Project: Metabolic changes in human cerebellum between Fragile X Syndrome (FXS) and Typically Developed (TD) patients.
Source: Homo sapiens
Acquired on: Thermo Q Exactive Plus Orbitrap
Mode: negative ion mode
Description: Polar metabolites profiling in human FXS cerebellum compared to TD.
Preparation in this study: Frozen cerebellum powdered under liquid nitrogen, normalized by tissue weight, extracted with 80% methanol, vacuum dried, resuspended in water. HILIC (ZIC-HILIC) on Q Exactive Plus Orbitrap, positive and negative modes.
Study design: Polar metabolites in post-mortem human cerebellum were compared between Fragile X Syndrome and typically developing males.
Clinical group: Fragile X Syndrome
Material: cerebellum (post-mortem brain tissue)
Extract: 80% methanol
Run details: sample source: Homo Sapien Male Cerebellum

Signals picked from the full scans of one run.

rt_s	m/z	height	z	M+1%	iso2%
10	106.040	1.4e6	1	6	-
10	107.035	4.7e5	-	-	-
10	132.056	3.2e5	-	-	-
10	145.051	2.3e5	-	-	-
10	143.107	2.3e5	-	-	-
11	115.075	3.0e5	-	-	-
14	143.107	2.4e5	-	-	-
16	146.965	4.1e5	-	-	-
18	133.991	2.0e5	-	-	-
20	143.107	2.5e5	-	-	-
21	106.040	5.6e5	-	-	-
21	121.028	2.0e5	-	-	-
23	115.075	2.8e5	-	-	-
24	75.007	1.6e5	-	-	-
26	109.039	3.5e5	-	-	-
26	145.051	2.9e5	-	-	-
26	91.029	1.8e5	-	-	-
26	90.008	1.7e5	-	-	-
29	145.051	1.9e5	-	-	-
30	80.964	2.5e5	-	-	-
33	84.008	1.8e5	-	-	-
35	94.979	3.1e5	-	-	-
36	83.024	9.2e5	-	-	-
36	107.035	7.4e5	-	-	-
36	132.056	4.7e5	1	6	-
36	145.051	4.4e5	-	-	-
36	80.964	2.7e5	-	-	-
36	91.029	2.5e5	-	-	-
36	92.024	2.3e5	-	-	-
36	134.035	2.2e5	-	-	-
36	82.028	2.2e5	-	-	-
36	131.035	2.1e5	-	-	-
36	136.051	1.9e5	-	-	-
36	120.056	1.9e5	-	-	-
36	91.021	1.9e5	-	-	-
36	150.066	1.8e5	-	-	-
36	163.062	1.8e5	-	-	-
38	146.024	2.1e5	-	-	-
40	80.964	2.5e5	-	-	-
40	89.023	2.1e5	-	-	-
42	115.075	3.1e5	-	-	-
46	132.056	4.3e5	-	-	-
46	109.040	4.3e5	-	-	-
46	121.028	1.7e5	1	10	-
48	143.107	2.6e5	-	-	-
48	146.024	2.3e5	-	-	-
49	115.075	3.2e5	-	-	-
52	121.028	1.9e5	-	-	-
54	109.039	4.3e5	-	-	-
54	143.107	2.3e5	-	-	-
59	83.024	4.4e5	-	-	-
59	133.991	1.8e5	-	-	-
64	92.024	2.3e5	-	-	-
64	82.028	2.2e5	-	-	-
64	90.008	1.9e5	-	-	-
64	99.019	1.7e5	-	-	-
65	107.035	6.2e5	-	-	-
65	109.039	4.9e5	-	-	-
65	145.051	4.1e5	-	-	-
65	115.075	3.5e5	-	-	-
65	143.107	2.3e5	-	-	-
65	89.023	2.2e5	-	-	-
65	148.051	2.2e5	-	-	-
65	134.035	2.2e5	-	-	-
65	120.056	1.9e5	-	-	-
65	131.035	1.9e5	-	-	-
65	136.051	1.8e5	-	-	-
65	157.051	1.7e5	-	-	-
67	121.028	2.1e5	-	-	-
70	143.107	2.4e5	-	-	-
71	115.075	3.3e5	-	-	-
74	146.965	5.1e5	-	-	-
76	115.075	3.2e5	-	-	-
76	84.008	1.7e5	-	-	-
79	75.007	1.6e5	-	-	-
80	134.894	1.9e5	-	-	-
81	117.927	2.9e5	-	-	-
83	106.040	2.9e6	1	6	-
83	107.035	9.1e5	-	-	-
83	83.024	6.0e5	-	-	-
83	132.056	5.4e5	1	5	-
83	145.051	5.2e5	-	-	-
83	91.029	3.0e5	-	-	-
83	131.035	2.8e5	-	-	-
83	171.067	2.6e5	-	-	-
83	148.051	2.5e5	-	-	-
83	134.035	2.3e5	-	-	-
83	120.056	2.3e5	-	-	-
83	157.051	2.1e5	-	-	-
83	92.024	2.1e5	-	-	-
83	163.062	2.0e5	-	-	-
83	186.078	2.0e5	-	-	-
83	105.045	1.9e5	-	-	-
83	130.040	1.9e5	-	-	-
83	150.066	1.9e5	-	-	-
83	159.067	1.8e5	-	-	-
83	136.050	1.8e5	-	-	-
83	118.040	1.8e5	-	-	-
83	123.055	1.7e5	-	-	-
83	122.035	1.7e5	-	-	-
83	121.051	1.7e5	-	-	-
86	89.023	2.5e5	-	-	-
87	143.107	2.6e5	-	-	-
92	94.979	3.1e5	-	-	-
93	145.051	3.1e5	-	-	-
98	80.964	2.7e5	-	-	-
100	146.965	5.5e5	-	-	-
103	161.913	3.1e5	-	-	-
105	94.979	3.0e5	-	-	-
105	89.023	2.2e5	-	-	-
105	121.028	2.2e5	-	-	-
109	115.075	3.4e5	-	-	-
111	83.024	5.4e5	-	-	-
111	132.056	3.4e5	-	-	-
111	82.028	1.7e5	-	-	-
111	134.035	1.7e5	-	-	-
112	216.853	1.6e5	-	-	-
114	265.148	5.3e5	1	12	6
114	115.075	3.4e5	-	-	-
114	885.552	3.2e5	1	56	21
114	834.531	2.6e5	-	-	-
114	835.535	2.4e5	1	50	-
114	786.531	1.8e5	1	49	-
115	788.546	4.0e5	1	46	14
115	239.059	2.1e5	-	-	-
115	121.028	1.9e5	-	-	-
117	133.991	2.4e5	-	-	-
117	89.023	2.3e5	-	-	-
118	115.075	3.5e5	-	-	-
118	146.024	2.3e5	-	-	-
118	227.201	2.2e7	1	15	1
120	134.894	4.4e5	-	-	-
120	80.964	2.7e5	-	-	-
120	143.107	2.6e5	-	-	-
120	248.080	2.3e5	2	24	-
120	213.186	2.1e5	1	13	-
120	374.245	1.2e6	1	22	3
121	236.096	8.0e5	1	7	4
121	121.028	1.9e5	-	-	-
122	219.175	7.5e5	1	15	-
125	146.965	3.3e5	-	-	-
125	117.927	2.8e5	1	10	-
127	143.107	2.7e5	-	-	-
127	236.078	1.7e5	-	-	-
131	106.040	2.1e6	-	-	-
131	83.024	5.5e5	-	-	-
131	109.039	4.4e5	-	-	-
131	165.040	3.2e5	-	-	-
133	134.894	3.1e5	-	-	-
133	91.029	2.1e5	-	-	-
133	120.056	1.6e5	-	-	-
134	143.107	4.5e5	-	-	-
134	145.051	3.1e5	-	-	-
140	146.965	4.4e5	-	-	-
140	242.176	1.8e5	1	19	-
141	84.008	1.8e5	-	-	-
143	134.894	3.2e5	-	-	-
146	734.914	3.6e5	2	86	-
146	285.126	2.6e5	1	18	-
147	115.075	4.6e5	-	-	-
147	80.964	2.8e5	-	-	-
147	133.991	2.5e5	-	-	-
149	917.481	2.3e6	2	91	-
149	213.963	8.6e5	1	7	9
149	931.496	8.3e5	2	90	-
149	708.350	5.3e5	3	119	-
149	717.693	2.0e5	3	126	-
149	926.486	1.8e5	2	112	-
150	145.051	2.6e5	-	-	-
150	146.024	2.4e5	-	-	-
150	91.021	2.2e5	-	-	-
152	106.040	1.6e6	-	-	-
152	107.035	4.5e5	1	4	-
152	83.024	3.8e5	-	-	-
152	132.056	3.0e5	1	7	-
152	84.008	1.9e5	-	-	-
153	134.894	2.9e5	-	-	-
153	80.964	2.9e5	-	-	-
155	115.075	4.0e5	-	-	-
156	89.023	2.6e5	-	-	-
156	180.033	1.6e5	-	-	-
158	146.965	3.5e5	-	-	-
158	117.927	2.5e5	-	-	-
158	121.028	2.1e5	-	-	-
165	133.991	2.0e5	-	-	-
166	91.021	3.1e5	-	-	-
166	143.107	2.5e5	-	-	-
169	117.927	2.6e5	-	-	-
172	146.965	4.7e5	-	-	-
172	115.075	4.0e5	-	-	-
172	146.024	2.3e5	-	-	-
174	143.107	2.8e5	-	-	-
175	106.040	2.0e6	-	-	-
175	83.024	5.2e5	-	-	-
175	145.051	4.2e5	-	-	-
175	91.029	2.1e5	-	-	-
175	92.024	1.9e5	-	-	-
180	109.039	4.8e5	-	-	-
180	82.028	2.3e5	-	-	-
180	136.050	1.7e5	-	-	-
182	115.075	3.9e5	-	-	-
185	146.024	2.3e5	-	-	-
187	121.028	3.0e5	-	-	-
187	117.927	2.8e5	-	-	-
187	190.054	2.7e5	-	-	-
187	133.991	2.1e5	-	-	-
190	146.965	4.5e5	-	-	-
190	146.024	2.4e5	-	-	-
191	121.028	3.2e5	-	-	-
193	143.107	2.4e5	-	-	-
194	106.040	2.4e6	1	5	-
194	107.035	8.6e5	-	-	-
194	109.039	5.2e5	-	-	-
194	132.056	5.1e5	1	8	-
194	145.051	4.7e5	-	-	-
194	148.051	2.3e5	-	-	-
194	171.067	2.1e5	-	-	-
194	134.035	2.1e5	-	-	-
194	131.035	2.1e5	-	-	-
194	157.051	1.9e5	-	-	-
194	82.028	1.8e5	-	-	-
194	136.051	1.7e5	-	-	-
194	121.040	1.6e5	-	-	-
199	143.107	2.7e5	-	-	-
200	84.008	1.9e5	-	-	-
206	106.040	1.2e6	-	-	-
206	117.927	3.0e5	-	-	-
206	134.894	3.0e5	-	-	-
207	89.023	2.6e5	-	-	-
212	93.033	1.4e6	-	-	-
212	183.065	4.4e5	1	10	-
212	83.024	2.6e5	-	-	-
212	146.024	2.4e5	-	-	-
213	89.023	2.8e5	-	-	-
216	146.965	4.6e5	-	-	-
216	143.107	2.6e5	-	-	-
221	115.075	3.9e5	-	-	-
222	146.965	4.6e5	-	-	-
222	91.021	2.1e5	-	-	-
223	133.991	4.0e5	-	-	-
223	121.028	2.1e5	-	-	-
225	117.927	3.2e5	-	-	-
225	84.008	1.9e5	-	-	-
226	106.040	1.1e6	-	-	-
229	106.040	2.3e6	1	5	-
229	107.035	7.3e5	-	-	-
229	83.024	5.7e5	-	-	-
229	132.056	4.4e5	-	-	-
229	148.051	2.4e5	-	-	-
229	131.035	2.1e5	-	-	-
229	171.066	2.1e5	-	-	-
229	134.035	2.1e5	-	-	-
229	157.051	1.9e5	-	-	-
229	136.050	1.8e5	-	-	-
229	92.024	1.7e5	-	-	-
229	163.061	1.7e5	-	-	-
237	115.075	4.0e5	-	-	-
237	121.028	1.7e5	-	-	-
240	106.040	1.1e6	-	-	-
240	111.019	6.1e5	1	4	-
241	146.965	4.7e5	-	-	-
242	143.107	2.9e5	-	-	-
245	133.991	2.1e5	-	-	-
247	115.075	3.9e5	-	-	-
248	106.040	1.5e6	1	5	-
248	107.035	4.7e5	-	-	-
248	83.024	4.1e5	-	-	-
248	109.039	3.5e5	-	-	-
248	89.023	2.8e5	-	-	-
248	132.056	2.5e5	-	-	-
248	145.051	2.5e5	-	-	-
248	121.028	2.2e5	-	-	-
253	146.965	4.3e5	-	-	-
256	143.107	2.4e5	-	-	-
257	146.024	2.5e5	-	-	-
259	145.051	2.8e5	-	-	-
259	133.991	1.9e5	-	-	-
260	117.927	3.7e5	-	-	-
263	94.979	3.5e5	-	-	-
266	146.965	4.0e5	-	-	-
266	121.028	2.0e5	-	-	-
266	84.008	1.8e5	-	-	-
267	117.927	3.9e5	-	-	-
269	143.107	2.7e5	-	-	-
272	115.075	4.0e5	-	-	-
272	109.039	3.2e5	-	-	-
272	89.023	2.8e5	-	-	-
272	145.051	2.1e5	-	-	-
272	318.029	1.8e5	-	-	-
273	218.103	7.6e5	1	9	-
273	146.024	2.3e5	-	-	-
275	117.927	4.0e5	-	-	-
279	112.050	3.3e5	1	5	-
279	143.107	2.5e5	-	-	-
281	106.040	1.6e6	-	-	-
281	132.056	3.6e5	-	-	-
281	109.039	2.7e5	-	-	-
281	146.024	2.5e5	-	-	-
281	157.051	1.7e5	-	-	-
282	89.023	2.8e5	-	-	-
282	91.021	2.2e5	-	-	-
282	121.028	2.1e5	-	-	-
286	117.927	4.3e5	-	-	-
286	94.979	4.0e5	-	-	-
288	115.075	4.0e5	-	-	-
288	133.991	2.4e5	-	-	-
288	84.008	1.8e5	-	-	-
289	164.071	8.6e5	1	8	-
289	306.058	6.2e5	1	9	3
289	243.062	3.0e5	1	10	2
291	117.927	4.5e5	-	-	-
291	83.024	3.8e5	-	-	-
291	111.019	3.6e5	-	-	-
291	360.998	1.8e5	1	18	-
292	109.039	3.5e5	1	6	-
295	143.107	2.5e5	-	-	-
297	117.927	4.3e5	-	-	-
298	121.028	2.1e5	-	-	-
300	115.075	3.9e5	-	-	-
300	146.024	2.3e5	-	-	-
301	146.965	5.5e5	-	-	-
301	143.107	2.6e5	-	-	-
304	89.023	1.6e6	-	-	-
305	135.030	2.3e6	1	6	-
305	106.040	2.0e6	1	6	-
305	146.965	5.8e5	-	-	-
305	117.927	4.3e5	-	-	-
305	157.012	2.6e5	-	-	-
305	131.035	2.1e5	-	-	-
305	91.029	1.9e5	-	-	-
305	157.051	1.8e5	-	-	-
307	107.035	6.5e5	-	-	-
307	234.956	4.7e5	-	-	-
307	132.056	4.3e5	-	-	-
307	109.039	4.2e5	-	-	-
307	145.051	4.1e5	-	-	-
307	115.075	4.0e5	-	-	-
307	91.039	2.0e5	-	-	-
307	148.051	1.7e5	-	-	-
307	171.067	1.7e5	-	-	-
307	92.024	1.7e5	-	-	-
307	120.056	1.7e5	-	-	-
308	94.979	4.7e5	-	-	-
308	220.008	1.6e5	1	7	-
310	89.023	1.1e7	1	4	-
314	89.023	1.2e7	-	-	-
314	117.927	4.3e5	-	-	-
316	94.979	5.1e5	-	-	-
316	90.932	1.9e5	-	-	-
318	117.927	4.1e5	-	-	-
320	130.086	1.3e6	1	7	-
320	115.075	4.5e5	-	-	-
320	143.107	2.8e5	-	-	-
320	146.024	2.3e5	-	-	-
320	84.008	2.0e5	-	-	-
324	146.965	9.7e5	-	-	-
324	161.913	4.5e5	-	-	-
324	132.056	3.4e5	1	9	-
324	109.039	3.2e5	-	-	-
324	121.028	2.0e5	-	-	-
324	157.051	1.7e5	-	-	-
326	94.979	5.5e5	-	-	-
329	90.932	2.1e5	-	-	-
333	89.023	5.8e5	-	-	-
333	91.021	2.1e5	-	-	-
338	109.039	3.1e5	-	-	-
338	80.964	2.8e5	-	-	-
338	143.107	2.5e5	-	-	-
338	146.024	2.3e5	-	-	-
338	133.991	1.8e5	-	-	-
338	267.074	4.8e5	1	11	-
339	128.034	3.1e6	1	6	3
339	94.979	5.5e5	-	-	-
339	107.035	4.2e5	-	-	-
339	115.075	3.9e5	-	-	-
339	145.051	2.8e5	-	-	-
339	227.960	4.8e5	-	-	-
343	117.927	5.0e5	-	-	-
343	143.107	2.3e5	-	-	-
345	89.023	5.1e5	-	-	-
346	115.075	4.1e5	-	-	-
346	148.043	2.7e5	-	-	-
348	203.082	3.1e5	-	-	-
349	106.040	2.4e6	1	5	1
349	107.035	7.7e5	-	-	-
349	109.039	5.2e5	1	7	4
349	132.056	5.0e5	-	-	-
349	145.051	4.7e5	-	-	-
349	83.024	4.3e5	-	-	-
349	148.051	2.4e5	-	-	-
349	146.024	2.3e5	-	-	-
349	131.035	2.2e5	-	-	-
349	91.029	2.2e5	-	-	-
349	171.067	2.1e5	-	-	-
349	134.035	2.1e5	-	-	-
349	120.056	2.0e5	-	-	-
349	136.051	1.9e5	-	-	-
349	157.051	1.9e5	-	-	-
349	92.024	1.7e5	-	-	-
349	159.067	1.7e5	-	-	-
